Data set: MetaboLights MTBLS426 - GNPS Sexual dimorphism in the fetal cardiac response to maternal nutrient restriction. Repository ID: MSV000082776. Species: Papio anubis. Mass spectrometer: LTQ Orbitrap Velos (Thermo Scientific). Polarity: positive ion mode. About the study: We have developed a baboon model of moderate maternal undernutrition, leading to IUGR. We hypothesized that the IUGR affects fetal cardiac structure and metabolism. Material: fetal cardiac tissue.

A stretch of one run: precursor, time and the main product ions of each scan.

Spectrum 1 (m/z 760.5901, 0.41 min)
strong (>30%): 184.0768 606.7068 743.1075
medium (5-30%): 184.9371 281.0166 283.0962 340.9113 356.1341 416.1699 455.2871 504.3078 505.4544 508.5267 575.8880 628.4021 637.5593 658.2922 662.7802 664.0931 698.4554 716.8051 717.6841 733.6686 741.9340 748.0945 751.0037
weak (<5%): 568.6729

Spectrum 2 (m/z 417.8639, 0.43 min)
strong (>30%): 400.9396
medium (5-30%): 185.0364 251.2096 263.2003 302.0573 355.3637 374.0166 376.8160 399.2698 400.2435 409.2835
weak (<5%): 267.1601 315.2433 373.2805

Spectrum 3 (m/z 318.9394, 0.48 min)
strong (>30%): 259.0505 301.0717
medium (5-30%): 142.8662 242.9393 262.2437 276.1777 284.3075 301.9434
weak (<5%): 287.3204

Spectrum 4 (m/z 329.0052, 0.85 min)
strong (>30%): 250.9336 253.0522
medium (5-30%): 110.1480 129.1367 187.1055 190.0124 233.2771 248.1346 255.2614 268.9812 270.0808 283.1623 284.0135 285.0276 305.3047 311.2003
weak (<5%): 137.0263 221.1705 287.1996

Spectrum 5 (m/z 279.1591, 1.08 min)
strong (>30%): 149.0271 205.0116
medium (5-30%): 167.1062 218.8540 235.0084 236.9053 243.2543 261.2291
weak (<5%): 179.0016 262.0234

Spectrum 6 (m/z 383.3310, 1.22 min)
strong (>30%): 365.2220 366.1371
medium (5-30%): 95.1000 135.1431 154.9921 161.1548 175.1175 192.9552 195.8520 197.1815 211.1028 243.1513 247.2141 251.1508 255.1995 285.1767 303.2166 309.2584 310.3614 323.1031 325.3466 339.0927 340.2066 342.9827 347.9972 353.1055 357.0193 358.9063

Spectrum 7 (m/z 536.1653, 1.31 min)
strong (>30%): 519.1378
medium (5-30%): 281.0594 447.2277 500.2381 503.1782
weak (<5%): 475.7071

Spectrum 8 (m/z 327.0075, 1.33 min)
strong (>30%): 251.0096 309.0732
medium (5-30%): 133.0235 174.9912 196.9226 239.0305 253.3056 267.0188 281.3036 284.1482 286.0553 310.2998
weak (<5%): 177.1739 195.0180

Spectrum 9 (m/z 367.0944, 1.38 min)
strong (>30%): 309.0131 340.1417 349.2709
medium (5-30%): 152.9834 200.8665 241.1823 307.2443 307.9410 323.0582 326.0475 341.1116 350.4292
weak (<5%): 101.0363 251.1726 324.9858 339.1892

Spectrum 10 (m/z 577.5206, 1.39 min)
strong (>30%): 265.1854
medium (5-30%): 135.0630 179.1322 222.2427 239.2721 246.2148 279.3169 289.1299 313.3369 321.3187 349.1768 437.2235 439.3947 477.0696 485.7326 492.1535 503.7764 504.8552 517.1929 518.1973 536.7018 559.2869 560.0197 561.0039
weak (<5%): 119.0186 136.0151 240.1257 435.4218

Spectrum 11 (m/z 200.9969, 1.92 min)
strong (>30%): 158.0063 159.9810
medium (5-30%): 117.0751 142.0045 183.9824

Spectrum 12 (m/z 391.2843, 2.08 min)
strong (>30%): 148.9678 167.0362 279.1525
medium (5-30%): 71.0381 113.0516 261.0318 373.2120
weak (<5%): 278.0138 374.2806

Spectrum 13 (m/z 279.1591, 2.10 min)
strong (>30%): 205.0686
medium (5-30%): 148.9870 219.0752
weak (<5%): 167.0475 235.0678

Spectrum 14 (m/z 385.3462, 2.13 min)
strong (>30%): 367.2250
medium (5-30%): 164.9753 191.1520 193.0403 219.1910 227.2527 241.2874 249.2029 255.1468 261.2710 273.2465 289.3152 325.1750 325.9812 327.1985 341.0495 342.0242 342.8814 363.4392 367.9998
weak (<5%): 80.9743 177.1088 179.0772 257.1501 317.0789 329.2141 359.1000 369.3817

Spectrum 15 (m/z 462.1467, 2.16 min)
strong (>30%): 443.7521 445.1963
medium (5-30%): 165.1403 247.2243 383.1890 403.1056 407.4232 418.9042 420.2194 427.3618 437.0925 446.1927
weak (<5%): 84.9984 363.3623

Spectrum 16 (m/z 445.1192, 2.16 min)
strong (>30%): 429.1976
medium (5-30%): 385.0311 387.0599 402.0116 428.0062 437.0455
weak (<5%): 347.3405 400.9302 426.8230

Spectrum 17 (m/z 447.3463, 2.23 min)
strong (>30%): 141.0995 289.1747 431.1415
medium (5-30%): 85.0902 99.0899 148.8287 277.2720 293.2167 307.2032 387.1042 412.2589 428.9731 430.2538
weak (<5%): 343.1120

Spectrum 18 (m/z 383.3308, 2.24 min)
strong (>30%): 365.2333 366.0080
medium (5-30%): 95.1164 167.1060 185.1657 187.1509 193.0594 247.1910 283.1198 323.0487 340.9788 357.2165
weak (<5%): 107.9304 223.2393 271.3336 299.0260 309.3637 324.8144

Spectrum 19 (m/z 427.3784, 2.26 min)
strong (>30%): 269.1362
medium (5-30%): 111.0308 128.9782 185.1104 203.1427 237.1655 251.1739 287.2339 315.3339 328.8174 409.1382 409.9717
weak (<5%): 255.0486

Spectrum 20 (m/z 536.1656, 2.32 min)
strong (>30%): 503.2344 519.2396
medium (5-30%): 195.1100 281.0867 476.1175 518.3094 527.3597
weak (<5%): 493.0238

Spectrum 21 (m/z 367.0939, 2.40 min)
strong (>30%): 309.0436 340.1703 349.2592
medium (5-30%): 163.1100 238.9991 249.1783 267.1996 279.2381 281.1584 283.0885 293.3565 303.3141 305.2516 307.1101 308.2212 321.2844 350.1795
weak (<5%): 139.0106 174.9599 295.2309

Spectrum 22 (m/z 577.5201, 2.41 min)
strong (>30%): 239.2801 560.1625 561.4796
medium (5-30%): 135.1645 149.1080 179.1091 237.1768 247.2716 253.0846 267.2261 279.1434 325.3287 456.4429 487.5806 493.1631 501.4221 514.0916 516.8818 517.8755 522.5825 532.4011 533.4119 541.4371 549.2893 550.2656 552.0171 566.1191 569.0113

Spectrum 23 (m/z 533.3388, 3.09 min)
strong (>30%): 133.0859
medium (5-30%): 102.0673 124.0803 131.0699 146.0936 155.0993 177.1120 375.1721 376.1749 431.2335 432.2373
weak (<5%): 488.3005

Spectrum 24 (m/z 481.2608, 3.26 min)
strong (>30%): 251.1249 252.0794 399.0550 472.5609
medium (5-30%): 253.1774 317.0399 329.1698 421.1883 423.1263 449.2298 449.8913 459.0758 463.4740 473.3564
weak (<5%): 207.9617 265.0585 436.9923 439.8887 464.3524

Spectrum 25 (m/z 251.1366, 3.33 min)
strong (>30%): 192.1549
medium (5-30%): 79.0156 124.9347 129.0275 131.0125 138.1040 139.1043 143.1317 144.9481 163.0665 175.1853 178.1923 193.1954 205.1557 207.2484 233.1243 233.9401

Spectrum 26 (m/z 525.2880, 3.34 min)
strong (>30%): 517.0024
medium (5-30%): 236.7420 280.9455 285.0191 311.2113 325.2166 362.7729 424.2865 475.0760 481.0030 493.8167 507.8414
weak (<5%): 240.0655 354.1634 457.1854 508.5016

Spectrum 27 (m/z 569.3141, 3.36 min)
strong (>30%): 537.2260 538.0182 551.2609 560.9668
medium (5-30%): 169.1071 257.8545 271.0100 280.7851 322.3048 323.7616 324.7937 425.2754 434.8919 438.1927 470.8373 478.8077 488.1022 503.0406 507.2113 509.3134 511.1307 514.0480 523.1053 525.1524 526.0610 532.9461 547.7983 552.3027

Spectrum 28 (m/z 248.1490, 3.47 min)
strong (>30%): 189.1145
medium (5-30%): 60.0874 97.0882 187.9876 230.2099
weak (<5%): 176.0750

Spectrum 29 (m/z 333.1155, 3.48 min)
strong (>30%): 333.1153
medium (5-30%): 164.9296 186.9128 214.0061 275.1098
weak (<5%): 92.0438 128.9537 138.8751 193.8432 252.0717 265.8658 292.8766

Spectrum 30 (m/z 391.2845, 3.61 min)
strong (>30%): 149.0008 279.2511
medium (5-30%): 71.1034 166.9990 206.1947 243.1451 261.1615 294.2382 374.2945 379.6891 382.4321 385.3843
weak (<5%): 195.0901 242.1857 265.3195 293.0261

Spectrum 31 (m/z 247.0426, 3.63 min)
strong (>30%): 229.1076
medium (5-30%): 107.1415 111.0624 128.9186 157.1356 187.2049 189.1967 219.1441
weak (<5%): 149.0965 188.1227

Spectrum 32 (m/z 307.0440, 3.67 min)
strong (>30%): 133.0951 175.0566 188.2034 219.1490 248.1476 289.0789
medium (5-30%): 89.0583 138.9742 148.9358 162.0812 163.1161 166.0000 169.2107 201.1823 209.0700 215.1062 220.9984 247.1597 249.1125 254.0141 259.1147 260.9925 271.7823 275.0938 290.2268
weak (<5%): 140.8644 151.0908 223.1050

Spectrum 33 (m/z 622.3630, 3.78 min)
strong (>30%): 587.4486 605.3856 613.2719
medium (5-30%): 614.0057

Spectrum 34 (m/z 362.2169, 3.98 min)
strong (>30%): 262.1618 344.2578
medium (5-30%): 102.0694 184.2273 204.0729 244.1567 306.2426
weak (<5%): 205.1006 345.2117

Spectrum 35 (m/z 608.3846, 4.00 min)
strong (>30%): 133.0858 184.0730
medium (5-30%): 177.1118 184.1709 196.9588 198.2380 354.7092 375.0732 553.2641
weak (<5%): 177.8671

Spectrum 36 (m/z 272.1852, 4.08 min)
strong (>30%): 123.1246 140.1046
medium (5-30%): 114.9885 133.0234 255.2034
weak (<5%): 84.1100 222.2357

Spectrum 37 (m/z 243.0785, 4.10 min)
strong (>30%): 224.0648 225.0606 226.0385
medium (5-30%): 197.0310 198.1246 207.0884 208.0501

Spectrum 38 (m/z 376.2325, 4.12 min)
strong (>30%): 276.1267
medium (5-30%): 102.1295 184.1514 186.0381 204.0536 244.1964 258.2483 277.2174 320.1751 344.2204 358.3091

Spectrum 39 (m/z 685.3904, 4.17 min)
strong (>30%): 284.2003 485.3878 585.4703
medium (5-30%): 166.1759 202.0255 274.0901 320.7543 350.1422 402.2892 415.3285 430.2055 468.9314 556.2595 567.4417 614.9615 644.3867 649.9924 653.3930 664.9258 667.4078 673.7477
weak (<5%): 471.9456 642.5623

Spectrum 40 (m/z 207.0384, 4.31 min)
strong (>30%): 138.9003 179.0473 188.9855
medium (5-30%): 67.0642 124.9366 163.2088 165.1021 177.0072
weak (<5%): 170.1848 180.1255

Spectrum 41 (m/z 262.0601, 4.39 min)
strong (>30%): 227.0488 244.1199 245.2145
medium (5-30%): 89.0302 98.0775 110.1121 112.1035 129.1003 142.1577 148.0591 161.0908 178.0169 185.1420 202.0474 217.0308
weak (<5%): 169.1190 206.0508 230.2042 243.2698

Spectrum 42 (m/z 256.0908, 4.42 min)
strong (>30%): 196.0721
medium (5-30%): 195.1280 238.1045

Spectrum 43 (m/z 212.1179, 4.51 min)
strong (>30%): 180.0438 194.0922
medium (5-30%): 94.0861 134.1741 147.1593 152.0744 195.1053
weak (<5%): 168.1390

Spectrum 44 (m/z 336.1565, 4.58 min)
strong (>30%): 136.0628 242.1412
medium (5-30%): 123.1546 218.1354 276.2796 318.3398
weak (<5%): 273.2227 304.2448

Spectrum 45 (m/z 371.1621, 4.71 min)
strong (>30%): 133.0446 147.0341 259.2115 283.1223 311.1834 353.2494 362.7599
medium (5-30%): 89.0398 101.0509 128.9883 201.1890 217.0312 239.1828 241.2385 265.2090 271.8022 285.8307 297.2857 300.1021 310.2473 313.3578 327.1416 329.1486 339.2760 341.0691 354.3728 355.2110 362.1209

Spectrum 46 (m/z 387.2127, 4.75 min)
strong (>30%): 216.1582 340.3288 355.2856 369.4123
medium (5-30%): 97.0637 125.0270 164.1640 201.1601 205.0617 255.1545 267.0486 271.7873 291.2270 299.1501 336.2557 341.2173 343.0995 377.1236 378.6524
weak (<5%): 107.0344 209.1373 281.8236 314.7635 331.0866 357.3286

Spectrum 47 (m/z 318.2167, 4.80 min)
strong (>30%): 102.1004 103.1307 217.2235 218.1037 301.1802
medium (5-30%): 104.0806 123.1203 176.1065 177.1806 178.1538 186.2182 216.1031 241.2750 242.9956 246.1489 248.2043 249.2498 256.1955 257.1305 259.2201 262.3010 272.0458 273.2960 277.2403 283.3521
weak (<5%): 204.2027 260.0651 261.1315

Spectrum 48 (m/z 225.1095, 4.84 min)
strong (>30%): 150.0651 225.1099
medium (5-30%): 135.0417 166.9574 193.0834
weak (<5%): 165.0900 184.8890 207.1364

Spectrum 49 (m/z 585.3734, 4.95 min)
strong (>30%): 184.0846 284.1736
medium (5-30%): 385.3159 467.4718 485.3886
weak (<5%): 166.2057 285.2037 557.5237

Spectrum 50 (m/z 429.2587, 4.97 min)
strong (>30%): 258.1269 382.2820
medium (5-30%): 124.9986 140.0138 341.0604 383.3569 420.6812
weak (<5%): 371.2377 384.3336 411.2519 412.4606

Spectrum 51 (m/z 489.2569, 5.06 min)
strong (>30%): 481.0320
medium (5-30%): 118.0787 200.0038 316.3462 318.3778 369.1424 404.2143 429.1681 433.4091 444.9771 447.4955 466.1858 471.2365 472.4174 480.0694 481.7202
weak (<5%): 331.2727 389.1974 442.4799 443.3320 454.4637 473.0912
